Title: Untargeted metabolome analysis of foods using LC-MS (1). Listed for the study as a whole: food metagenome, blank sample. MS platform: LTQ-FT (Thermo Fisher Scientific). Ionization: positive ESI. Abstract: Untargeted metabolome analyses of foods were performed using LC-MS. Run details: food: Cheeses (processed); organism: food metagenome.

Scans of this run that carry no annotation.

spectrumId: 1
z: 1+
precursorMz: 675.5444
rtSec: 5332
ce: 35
|m/z|INTENSITY|
|-----|-----|
|345.238|6|
|412.235|5|
|463.213|5|
|535.366|7|
|588.245|10|
|598.501|8|
|599.633|7|
|654.983|5|
|657.626|100|
|658.520|55|

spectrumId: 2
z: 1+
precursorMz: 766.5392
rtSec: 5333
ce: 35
|m/z|INTENSITY|
|-----|-----|
|625.025|15|
|625.639|100|
|722.206|4|
|723.458|2|

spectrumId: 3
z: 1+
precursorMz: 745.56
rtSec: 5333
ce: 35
|m/z|INTENSITY|
|-----|-----|
|602.501|8|
|603.635|30|
|604.565|100|

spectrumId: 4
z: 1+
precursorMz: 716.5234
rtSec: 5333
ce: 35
|m/z|INTENSITY|
|-----|-----|
|575.523|100|
|576.546|43|

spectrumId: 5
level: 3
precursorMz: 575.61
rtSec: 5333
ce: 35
|m/z|INTENSITY|
|-----|-----|
|235.246|27|
|239.128|59|
|245.211|30|
|263.247|100|
|273.098|39|
|301.485|29|
|313.310|30|
|319.384|87|
|337.297|28|
|501.808|44|

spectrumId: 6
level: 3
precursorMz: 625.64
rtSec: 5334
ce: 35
|m/z|INTENSITY|
|-----|-----|
|341.332|100|
|395.518|2|

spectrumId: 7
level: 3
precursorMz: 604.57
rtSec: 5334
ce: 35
|m/z|INTENSITY|
|-----|-----|
|192.281|22|
|248.171|47|
|265.264|100|
|266.316|60|
|267.225|33|
|321.232|81|
|339.243|32|
|340.359|71|
|417.860|25|
|529.843|22|

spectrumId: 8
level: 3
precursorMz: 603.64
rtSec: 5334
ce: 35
|m/z|INTENSITY|
|-----|-----|
|176.266|26|
|192.257|25|
|260.438|52|
|265.186|29|
|265.947|66|
|266.619|14|
|298.024|45|
|339.318|52|
|340.185|100|

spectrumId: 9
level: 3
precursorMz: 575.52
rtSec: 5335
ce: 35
|m/z|INTENSITY|
|-----|-----|
|187.180|14|
|238.981|100|
|245.372|17|
|263.231|52|
|265.142|21|
|311.133|26|
|313.670|18|
|319.289|56|
|320.559|23|
|501.621|37|

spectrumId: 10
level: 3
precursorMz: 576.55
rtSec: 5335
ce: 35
|m/z|INTENSITY|
|-----|-----|
|175.304|18|
|221.210|14|
|237.287|12|
|239.105|100|
|245.229|33|
|263.291|82|
|313.326|14|
|319.325|57|
|339.213|16|
|501.521|29|

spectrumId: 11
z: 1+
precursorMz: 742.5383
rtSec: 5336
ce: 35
|m/z|INTENSITY|
|-----|-----|
|601.605|100|

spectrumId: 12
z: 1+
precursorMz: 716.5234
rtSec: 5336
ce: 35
|m/z|INTENSITY|
|-----|-----|
|575.505|100|

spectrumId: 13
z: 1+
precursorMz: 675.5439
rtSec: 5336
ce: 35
|m/z|INTENSITY|
|-----|-----|
|518.227|9|
|535.411|20|
|571.849|4|
|587.747|9|
|598.501|4|
|599.328|5|
|609.536|5|
|619.400|4|
|657.447|85|
|658.551|100|

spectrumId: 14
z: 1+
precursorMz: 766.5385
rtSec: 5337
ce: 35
|m/z|INTENSITY|
|-----|-----|
|341.383|6|
|625.510|100|
|722.485|3|
|723.384|3|

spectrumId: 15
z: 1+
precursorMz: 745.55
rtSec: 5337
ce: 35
|m/z|INTENSITY|
|-----|-----|
|601.810|3|
|602.688|16|
|603.543|24|
|604.567|100|

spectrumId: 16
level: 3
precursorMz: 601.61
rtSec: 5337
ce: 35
|m/z|INTENSITY|
|-----|-----|
|174.950|21|
|221.213|17|
|247.193|38|
|263.251|70|
|265.364|85|
|301.386|18|
|319.270|100|
|339.250|21|
|509.453|19|
|527.606|34|

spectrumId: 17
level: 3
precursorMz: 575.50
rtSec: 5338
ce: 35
|m/z|INTENSITY|
|-----|-----|
|177.119|24|
|237.173|12|
|239.090|37|
|245.245|13|
|259.290|12|
|263.272|100|
|301.110|14|
|313.375|22|
|319.308|69|
|501.722|34|

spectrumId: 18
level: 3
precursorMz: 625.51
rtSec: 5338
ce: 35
|m/z|INTENSITY|
|-----|-----|
|267.208|3|
|339.362|4|
|341.316|100|
|395.291|5|

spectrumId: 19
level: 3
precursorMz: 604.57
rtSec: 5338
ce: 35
|m/z|INTENSITY|
|-----|-----|
|159.755|25|
|203.962|20|
|248.307|39|
|265.306|100|
|266.124|71|
|281.256|11|
|344.497|13|
|402.619|18|
|529.684|18|
|530.627|27|

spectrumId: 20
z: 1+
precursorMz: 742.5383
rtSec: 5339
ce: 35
|m/z|INTENSITY|
|-----|-----|
|601.509|100|

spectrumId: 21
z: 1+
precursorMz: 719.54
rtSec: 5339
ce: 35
|m/z|INTENSITY|
|-----|-----|
|575.522|2|
|577.491|100|
|578.555|63|

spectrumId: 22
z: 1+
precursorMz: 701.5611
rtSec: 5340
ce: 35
|m/z|INTENSITY|
|-----|-----|
|266.313|10|
|338.349|10|
|364.372|100|
|365.366|36|
|388.358|8|
|500.271|11|
|576.141|15|
|576.831|10|
|613.796|11|
|683.651|40|

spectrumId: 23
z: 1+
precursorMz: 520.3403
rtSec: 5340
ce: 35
|m/z|INTENSITY|
|-----|-----|
|184.094|16|
|502.438|100|

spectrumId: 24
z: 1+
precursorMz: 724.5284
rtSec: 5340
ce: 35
|m/z|INTENSITY|
|-----|-----|
|361.278|18|
|364.398|100|
|664.765|3|
|706.535|12|

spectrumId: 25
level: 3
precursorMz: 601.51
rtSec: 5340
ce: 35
|m/z|INTENSITY|
|-----|-----|
|221.067|20|
|245.118|27|
|247.314|27|
|263.293|65|
|265.265|100|
|319.369|67|
|321.314|23|
|491.754|19|
|527.426|49|
|545.626|15|

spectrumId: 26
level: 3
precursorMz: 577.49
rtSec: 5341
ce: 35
|m/z|INTENSITY|
|-----|-----|
|219.233|13|
|237.234|33|
|239.164|17|
|247.236|17|
|265.293|100|
|267.287|14|
|320.264|10|
|401.830|11|
|411.980|11|
|503.477|25|

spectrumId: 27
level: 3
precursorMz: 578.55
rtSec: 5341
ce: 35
|m/z|INTENSITY|
|-----|-----|
|161.122|49|
|237.431|24|
|239.485|38|
|247.373|58|
|265.380|100|
|267.163|20|
|285.383|17|
|293.302|38|
|296.238|50|
|313.138|20|

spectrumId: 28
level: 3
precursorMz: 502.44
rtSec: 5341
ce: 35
|m/z|INTENSITY|
|-----|-----|
|179.194|3|
|233.105|2|
|252.074|6|
|443.416|100|

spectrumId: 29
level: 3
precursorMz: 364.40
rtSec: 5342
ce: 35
|m/z|INTENSITY|
|-----|-----|
|266.363|100|

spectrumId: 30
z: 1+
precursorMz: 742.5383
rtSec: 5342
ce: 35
|m/z|INTENSITY|
|-----|-----|
|601.519|100|

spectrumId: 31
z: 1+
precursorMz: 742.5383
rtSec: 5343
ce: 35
|m/z|INTENSITY|
|-----|-----|
|601.581|100|
|602.553|52|

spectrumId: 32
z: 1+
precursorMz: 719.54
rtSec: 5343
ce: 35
|m/z|INTENSITY|
|-----|-----|
|577.554|100|
|578.545|73|

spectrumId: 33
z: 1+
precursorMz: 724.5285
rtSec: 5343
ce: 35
|m/z|INTENSITY|
|-----|-----|
|361.338|28|
|364.370|100|
|390.397|2|
|664.529|3|
|706.528|11|

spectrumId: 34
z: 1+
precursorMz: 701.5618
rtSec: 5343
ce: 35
|m/z|INTENSITY|
|-----|-----|
|338.369|5|
|362.408|6|
|364.304|100|
|365.381|36|
|557.341|5|
|575.540|27|
|576.460|12|
|682.641|17|
|683.524|22|
|684.467|7|

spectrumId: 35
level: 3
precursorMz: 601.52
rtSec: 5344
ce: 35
|m/z|INTENSITY|
|-----|-----|
|189.110|13|
|245.242|47|
|247.333|25|
|263.293|72|
|265.300|100|
|301.332|11|
|319.234|92|
|321.400|12|
|339.238|14|
|527.567|50|

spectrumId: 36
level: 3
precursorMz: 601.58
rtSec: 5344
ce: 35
|m/z|INTENSITY|
|-----|-----|
|201.358|20|
|247.188|60|
|263.335|68|
|265.256|100|
|301.347|19|
|319.343|76|
|321.439|22|
|509.555|22|
|527.724|39|
|545.491|33|

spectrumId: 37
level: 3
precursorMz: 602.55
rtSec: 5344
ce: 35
|m/z|INTENSITY|
|-----|-----|
|245.186|19|
|247.500|18|
|263.310|85|
|265.224|100|
|266.100|27|
|319.311|62|
|320.184|16|
|527.552|64|
|528.527|29|
|545.869|15|

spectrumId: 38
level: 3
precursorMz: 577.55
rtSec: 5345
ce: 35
|m/z|INTENSITY|
|-----|-----|
|219.171|39|
|237.317|98|
|239.168|100|
|265.124|76|
|267.024|34|
|313.378|54|
|321.242|46|
|337.141|25|
|502.462|34|
|503.635|31|

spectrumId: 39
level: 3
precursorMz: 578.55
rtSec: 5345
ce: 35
|m/z|INTENSITY|
|-----|-----|
|195.247|54|
|237.215|73|
|238.180|36|
|239.360|16|
|240.178|26|
|249.242|18|
|264.394|18|
|265.229|100|
|337.712|54|
|503.568|15|

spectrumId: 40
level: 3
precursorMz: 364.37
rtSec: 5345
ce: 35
|m/z|INTENSITY|
|-----|-----|
|266.353|100|

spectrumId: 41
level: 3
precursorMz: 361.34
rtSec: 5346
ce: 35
|m/z|INTENSITY|
|-----|-----|
|157.163|24|
|166.981|32|
|198.895|35|
|203.120|20|
|241.102|8|
|244.378|17|
|269.154|100|

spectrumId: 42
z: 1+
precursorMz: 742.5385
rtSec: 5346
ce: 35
|m/z|INTENSITY|
|-----|-----|
|601.533|100|
|602.596|30|

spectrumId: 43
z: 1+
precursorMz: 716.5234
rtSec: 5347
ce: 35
|m/z|INTENSITY|
|-----|-----|
|576.459|98|
|577.551|100|

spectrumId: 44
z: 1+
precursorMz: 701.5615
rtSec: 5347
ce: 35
|m/z|INTENSITY|
|-----|-----|
|337.283|19|
|338.344|15|
|364.346|100|
|365.420|22|
|575.586|17|
|576.594|13|
|629.246|7|
|682.553|8|
|683.486|62|
|684.418|11|

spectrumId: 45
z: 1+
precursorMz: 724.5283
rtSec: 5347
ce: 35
|m/z|INTENSITY|
|-----|-----|
|361.378|15|
|364.359|100|
|583.546|3|
|664.557|3|
|706.554|9|

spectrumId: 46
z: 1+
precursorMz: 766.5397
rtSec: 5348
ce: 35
|m/z|INTENSITY|
|-----|-----|
|342.298|4|
|625.576|43|
|626.537|100|
|723.584|5|
|724.819|3|

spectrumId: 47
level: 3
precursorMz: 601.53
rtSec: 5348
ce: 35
|m/z|INTENSITY|
|-----|-----|
|245.476|17|
|247.139|41|
|263.281|78|
|265.346|100|
|301.150|14|
|319.383|53|
|321.289|30|
|339.514|13|
|527.721|14|
|545.712|12|

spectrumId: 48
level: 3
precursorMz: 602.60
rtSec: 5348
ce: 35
|m/z|INTENSITY|
|-----|-----|
|245.240|32|
|263.295|100|
|264.310|26|
|265.296|67|
|266.300|24|
|303.436|17|
|321.471|28|
|323.114|12|
|510.724|18|
|527.718|36|

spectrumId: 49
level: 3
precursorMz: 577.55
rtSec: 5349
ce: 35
|m/z|INTENSITY|
|-----|-----|
|207.202|31|
|237.073|74|
|238.971|69|
|264.232|59|
|265.344|100|
|267.280|54|
|293.123|41|
|321.385|24|
|503.723|35|
|521.543|27|

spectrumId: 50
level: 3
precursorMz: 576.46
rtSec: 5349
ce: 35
|m/z|INTENSITY|
|-----|-----|
|175.144|35|
|238.611|36|
|240.224|50|
|263.516|100|
|264.299|82|
|295.809|45|
|319.367|82|
|320.314|58|
|335.251|49|
|502.549|33|

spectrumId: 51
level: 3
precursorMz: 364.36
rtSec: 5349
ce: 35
|m/z|INTENSITY|
|-----|-----|
|266.315|100|

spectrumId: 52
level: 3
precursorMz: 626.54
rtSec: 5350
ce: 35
|m/z|INTENSITY|
|-----|-----|
|213.286|9|
|247.285|23|
|267.429|24|
|269.228|12|
|341.192|100|
|342.512|84|
|395.315|12|
|464.286|6|
|507.803|4|
|512.223|8|

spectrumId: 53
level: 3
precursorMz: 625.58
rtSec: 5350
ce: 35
|m/z|INTENSITY|
|-----|-----|
|211.460|4|
|227.070|11|
|341.460|100|
|350.651|5|
|395.466|8|

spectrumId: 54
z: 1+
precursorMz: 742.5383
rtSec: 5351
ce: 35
|m/z|INTENSITY|
|-----|-----|
|601.544|100|
|602.616|39|

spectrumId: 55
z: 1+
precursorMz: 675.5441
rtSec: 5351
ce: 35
|m/z|INTENSITY|
|-----|-----|
|331.388|3|
|447.093|3|
|492.444|3|
|598.257|15|
|615.051|4|
|656.849|3|
|657.471|100|

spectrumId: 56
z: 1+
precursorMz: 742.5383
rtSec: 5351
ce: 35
|m/z|INTENSITY|
|-----|-----|
|601.677|10|
|602.657|47|
|603.579|100|

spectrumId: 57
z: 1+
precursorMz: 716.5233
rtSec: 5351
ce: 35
|m/z|INTENSITY|
|-----|-----|
|575.704|9|
|576.525|82|
|577.616|100|

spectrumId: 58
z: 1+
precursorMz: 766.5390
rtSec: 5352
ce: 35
|m/z|INTENSITY|
|-----|-----|
|342.189|2|
|625.707|42|
|626.636|100|
|723.512|6|
|724.525|4|

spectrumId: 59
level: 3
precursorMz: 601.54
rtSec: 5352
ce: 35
|m/z|INTENSITY|
|-----|-----|
|175.194|24|
|245.014|25|
|247.328|25|
|263.286|54|
|265.294|100|
|319.361|58|
|321.462|16|
|339.399|30|
|509.758|23|
|527.533|48|

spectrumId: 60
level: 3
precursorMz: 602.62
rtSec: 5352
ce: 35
|m/z|INTENSITY|
|-----|-----|
|247.538|28|
|263.339|33|
|264.389|28|
|265.252|100|
|266.450|25|
|319.342|66|
|320.618|19|
|527.612|31|
|528.495|41|
|545.658|23|

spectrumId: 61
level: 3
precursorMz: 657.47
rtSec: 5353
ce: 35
|m/z|INTENSITY|
|-----|-----|
|183.718|22|
|238.509|14|
|392.180|7|
|467.957|9|
|474.591|66|
|482.880|17|
|487.932|21|
|547.433|8|
|598.305|100|
|598.959|24|

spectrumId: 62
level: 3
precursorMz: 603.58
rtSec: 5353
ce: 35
|m/z|INTENSITY|
|-----|-----|
|173.048|17|
|247.236|39|
|249.496|14|
|263.230|17|
|264.749|37|
|265.426|100|
|266.368|20|
|339.363|37|
|529.706|38|
|547.656|22|

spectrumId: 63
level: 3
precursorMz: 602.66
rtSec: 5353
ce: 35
|m/z|INTENSITY|
|-----|-----|
|203.148|24|
|247.946|24|
|249.395|42|
|259.623|19|
|264.238|17|
|265.080|92|
|317.013|30|
|320.208|100|
|388.715|62|
|510.400|27|

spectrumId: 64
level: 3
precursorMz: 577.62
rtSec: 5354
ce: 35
|m/z|INTENSITY|
|-----|-----|
|176.187|20|
|237.225|20|
|238.986|36|
|264.181|14|
|265.337|100|
|267.221|15|
|320.365|27|
|321.454|23|
|485.334|19|
|503.610|25|

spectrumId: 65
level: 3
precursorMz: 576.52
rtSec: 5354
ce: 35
|m/z|INTENSITY|
|-----|-----|
|237.457|26|
|238.386|26|
|239.104|32|
|240.016|51|
|249.286|30|
|263.057|100|
|264.287|44|
|319.335|43|
|320.400|38|
|520.485|35|

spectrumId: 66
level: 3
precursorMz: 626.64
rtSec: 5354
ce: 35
|m/z|INTENSITY|
|-----|-----|
|221.062|5|
|239.338|4|
|241.301|6|
|268.161|7|
|269.207|4|
|285.348|5|
|339.191|3|
|341.311|50|
|342.483|100|
|608.336|4|

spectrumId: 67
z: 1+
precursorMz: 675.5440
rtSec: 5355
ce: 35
|m/z|INTENSITY|
|-----|-----|
|419.315|2|
|451.466|5|
|534.316|8|
|587.854|3|
|598.510|13|
|657.492|100|

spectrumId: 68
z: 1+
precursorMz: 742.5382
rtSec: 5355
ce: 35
|m/z|INTENSITY|
|-----|-----|
|601.537|7|
|603.017|37|
|603.640|100|

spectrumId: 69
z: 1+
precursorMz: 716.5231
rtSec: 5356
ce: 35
|m/z|INTENSITY|
|-----|-----|
|575.757|13|
|576.558|71|
|577.627|100|

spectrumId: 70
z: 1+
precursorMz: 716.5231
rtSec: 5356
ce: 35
|m/z|INTENSITY|
|-----|-----|
|575.518|100|
|576.626|9|

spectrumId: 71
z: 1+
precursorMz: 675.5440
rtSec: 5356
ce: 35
|m/z|INTENSITY|
|-----|-----|
|405.487|7|
|470.686|9|
|484.177|8|
|523.590|7|
|536.476|14|
|617.603|12|
|648.652|15|
|659.463|100|
|660.415|13|
|662.429|7|

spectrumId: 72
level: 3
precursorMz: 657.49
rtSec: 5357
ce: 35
|m/z|INTENSITY|
|-----|-----|
|184.012|19|
|236.296|21|
|474.351|52|
|488.521|8|
|598.507|100|

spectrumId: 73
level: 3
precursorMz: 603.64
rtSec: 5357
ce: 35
|m/z|INTENSITY|
|-----|-----|
|245.151|21|
|247.258|34|
|264.263|44|
|265.289|100|
|266.185|24|
|267.269|42|
|321.216|28|
|322.245|34|
|323.486|16|
|339.401|81|

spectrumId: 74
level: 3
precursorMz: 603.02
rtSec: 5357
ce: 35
|m/z|INTENSITY|
|-----|-----|
|247.106|69|
|263.211|83|
|265.289|100|
|266.426|48|
|267.407|39|
|320.166|35|
|321.296|86|
|337.269|36|
|339.409|56|
|529.539|28|

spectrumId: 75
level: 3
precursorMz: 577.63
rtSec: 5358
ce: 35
|m/z|INTENSITY|
|-----|-----|
|237.169|26|
|264.255|18|
|265.122|100|
|267.055|14|
|293.518|14|
|313.259|53|
|323.506|38|
|418.846|29|
|485.434|27|
|501.691|16|

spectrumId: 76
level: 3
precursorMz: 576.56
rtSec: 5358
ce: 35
|m/z|INTENSITY|
|-----|-----|
|191.779|29|
|193.021|25|
|239.264|57|
|240.183|47|
|263.357|67|
|264.451|54|
|302.420|41|
|309.399|28|
|320.353|69|
|502.524|100|

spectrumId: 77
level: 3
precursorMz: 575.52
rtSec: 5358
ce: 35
|m/z|INTENSITY|
|-----|-----|
|175.166|22|
|227.445|13|
|239.039|73|
|245.331|25|
|263.161|100|
|313.376|15|
|319.293|78|
|337.574|10|
|501.577|44|
|519.565|29|

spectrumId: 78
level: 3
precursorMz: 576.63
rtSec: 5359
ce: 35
|m/z|INTENSITY|
|-----|-----|
|174.990|39|
|189.017|34|
|213.413|32|
|239.311|62|
|240.130|78|
|245.365|45|
|263.127|59|
|264.224|30|
|320.395|99|
|501.974|100|

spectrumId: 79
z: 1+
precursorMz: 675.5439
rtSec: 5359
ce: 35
|m/z|INTENSITY|
|-----|-----|
|503.415|3|
|598.308|16|
|656.881|4|
|657.572|100|

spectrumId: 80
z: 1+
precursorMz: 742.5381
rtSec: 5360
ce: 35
|m/z|INTENSITY|
|-----|-----|
|601.588|7|
|603.081|34|
|603.707|100|

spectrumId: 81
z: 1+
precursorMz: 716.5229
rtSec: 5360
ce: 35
|m/z|INTENSITY|
|-----|-----|
|575.515|100|
|699.349|2|

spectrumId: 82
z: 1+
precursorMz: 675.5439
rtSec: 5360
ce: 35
|m/z|INTENSITY|
|-----|-----|
|485.982|2|
|535.623|7|
|539.136|4|
|599.403|4|
|653.181|3|
|657.494|87|
|658.565|100|
|659.512|6|

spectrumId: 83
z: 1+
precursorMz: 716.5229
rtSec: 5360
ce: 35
|m/z|INTENSITY|
|-----|-----|
|575.460|100|
|576.615|19|
|699.230|3|

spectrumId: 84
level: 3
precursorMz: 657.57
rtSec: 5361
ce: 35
|m/z|INTENSITY|
|-----|-----|
|184.081|12|
|474.330|11|
|488.020|6|
|598.434|100|

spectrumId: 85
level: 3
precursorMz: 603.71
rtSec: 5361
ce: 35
|m/z|INTENSITY|
|-----|-----|
|175.236|36|
|191.069|22|
|209.439|32|
|218.973|27|
|246.154|22|
|265.291|100|
|266.472|59|
|337.123|25|
|339.395|96|
|529.743|28|

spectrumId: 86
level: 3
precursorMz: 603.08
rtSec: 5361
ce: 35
|m/z|INTENSITY|
|-----|-----|
|175.121|31|
|247.183|52|
|264.372|53|
|265.345|100|
|266.313|66|
|319.413|45|
|320.931|40|
|339.108|44|
|529.545|68|
|546.534|24|

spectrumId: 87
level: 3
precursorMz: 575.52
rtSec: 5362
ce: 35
|m/z|INTENSITY|
|-----|-----|
|213.149|15|
|239.306|54|
|245.270|10|
|263.388|46|
|283.288|12|
|297.380|17|
|301.284|30|
|313.367|15|
|319.388|100|
|501.632|25|

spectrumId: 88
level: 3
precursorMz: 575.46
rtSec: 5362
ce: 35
|m/z|INTENSITY|
|-----|-----|
|175.111|24|
|193.306|15|
|235.145|15|
|239.101|77|
|245.318|48|
|263.255|100|
|318.831|18|
|319.492|86|
|501.474|58|
|519.541|23|

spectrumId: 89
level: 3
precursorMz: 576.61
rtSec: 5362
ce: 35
|m/z|INTENSITY|
|-----|-----|
|163.100|26|
|177.430|24|
|200.975|25|
|238.944|60|
|245.247|53|
|263.450|87|
|264.279|100|
|319.332|69|
|445.359|29|
|502.005|44|

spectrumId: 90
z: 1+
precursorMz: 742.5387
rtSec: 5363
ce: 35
|m/z|INTENSITY|
|-----|-----|
|601.548|100|

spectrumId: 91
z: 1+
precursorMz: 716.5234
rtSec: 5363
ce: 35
|m/z|INTENSITY|
|-----|-----|
|575.504|100|
|699.265|4|

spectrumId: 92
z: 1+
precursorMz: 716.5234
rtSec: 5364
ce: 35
|m/z|INTENSITY|
|-----|-----|
|575.509|100|
|576.533|11|
|699.296|5|

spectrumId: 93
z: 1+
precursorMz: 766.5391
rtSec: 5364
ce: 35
|m/z|INTENSITY|
|-----|-----|
|341.362|5|
|625.478|100|
|722.635|4|
|723.468|3|

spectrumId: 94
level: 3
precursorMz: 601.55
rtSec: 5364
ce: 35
|m/z|INTENSITY|
|-----|-----|
|184.992|19|
|189.144|15|
|235.151|19|
|247.292|38|
|263.301|99|
|265.232|100|
|319.320|81|
|321.462|22|
|509.644|16|
|527.639|51|

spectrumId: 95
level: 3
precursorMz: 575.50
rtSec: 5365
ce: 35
|m/z|INTENSITY|
|-----|-----|
|177.147|13|
|189.031|18|
|221.229|16|
|239.026|65|
|263.300|100|
|265.315|20|
|319.415|66|
|337.443|12|
|483.522|20|
|501.765|30|

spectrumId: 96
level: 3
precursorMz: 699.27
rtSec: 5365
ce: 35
|m/z|INTENSITY|
|-----|-----|
|271.333|9|
|309.239|12|
|313.288|21|
|452.435|7|
|593.162|23|
|595.255|100|
|611.285|5|
|637.021|16|
|655.370|7|

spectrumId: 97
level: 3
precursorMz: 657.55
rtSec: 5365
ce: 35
|m/z|INTENSITY|
|-----|-----|
|184.194|16|
|236.161|3|
|237.291|6|
|293.203|10|
|298.777|31|
|393.131|16|
|474.493|60|
|514.585|12|
|598.347|100|
|600.094|9|

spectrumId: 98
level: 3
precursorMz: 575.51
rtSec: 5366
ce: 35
|m/z|INTENSITY|
|-----|-----|
|175.235|14|
|189.149|20|
|203.097|10|
|239.116|58|
|263.363|100|
|301.088|11|
|313.379|24|
|319.410|82|
|501.560|49|
|519.171|10|

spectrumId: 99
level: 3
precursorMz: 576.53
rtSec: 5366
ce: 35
|m/z|INTENSITY|
|-----|-----|
|203.244|28|
|239.035|38|
|245.175|60|
|246.295|30|
|263.216|90|
|264.253|59|
|313.324|27|
|319.483|100|
|465.658|36|
|501.498|26|

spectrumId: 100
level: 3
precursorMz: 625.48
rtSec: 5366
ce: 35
|m/z|INTENSITY|
|-----|-----|
|197.299|3|
|209.891|3|
|281.303|6|
|341.404|100|
|395.297|2|
|423.323|2|
